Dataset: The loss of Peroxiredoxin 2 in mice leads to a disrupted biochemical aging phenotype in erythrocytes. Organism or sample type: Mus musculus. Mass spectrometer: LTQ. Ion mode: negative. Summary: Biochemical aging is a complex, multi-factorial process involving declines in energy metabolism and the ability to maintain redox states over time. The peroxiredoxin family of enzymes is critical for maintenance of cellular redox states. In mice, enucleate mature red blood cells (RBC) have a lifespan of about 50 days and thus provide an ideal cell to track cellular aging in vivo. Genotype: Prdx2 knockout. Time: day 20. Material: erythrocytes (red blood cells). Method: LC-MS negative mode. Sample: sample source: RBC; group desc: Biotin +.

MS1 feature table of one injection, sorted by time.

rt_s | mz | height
263 | 336.8 | 1.6e3
263 | 676.8 | 1.5e3
263 | 630.4 | 1.4e3
263 | 598.5 | 1.3e3
263 | 228.3 | 6.9e3
263 | 258.8 | 5.0e3
263 | 390.6 | 2.6e3
263 | 378.8 | 1.9e3
263 | 344.1 | 1.7e3
263 | 644.4 | 1.4e3
263 | 614.5 | 1.4e3
263 | 655.2 | 1.3e3
263 | 494.4 | 1.3e3
264 | 259.1 | 3.8e3
264 | 446.5 | 2.0e3
264 | 434.7 | 1.6e3
264 | 410.7 | 1.5e3
264 | 419.7 | 1.4e3
264 | 501.0 | 2.4e3
264 | 462.9 | 1.5e3
264 | 633.8 | 1.5e3
264 | 443.7 | 1.5e3
264 | 376.7 | 1.4e3
264 | 626.4 | 1.3e3
265 | 374.8 | 7.5e3
265 | 326.5 | 3.1e3
265 | 575.9 | 2.6e3
265 | 476.0 | 2.0e3
265 | 354.9 | 1.9e3
265 | 408.6 | 1.9e3
265 | 448.8 | 1.7e3
265 | 518.4 | 1.6e3
265 | 441.4 | 1.6e3
265 | 415.1 | 1.6e3
265 | 338.0 | 1.6e3
265 | 692.4 | 1.5e3
265 | 596.5 | 1.4e3
265 | 454.2 | 1.4e3
265 | 462.1 | 2.8e3
265 | 506.9 | 2.0e3
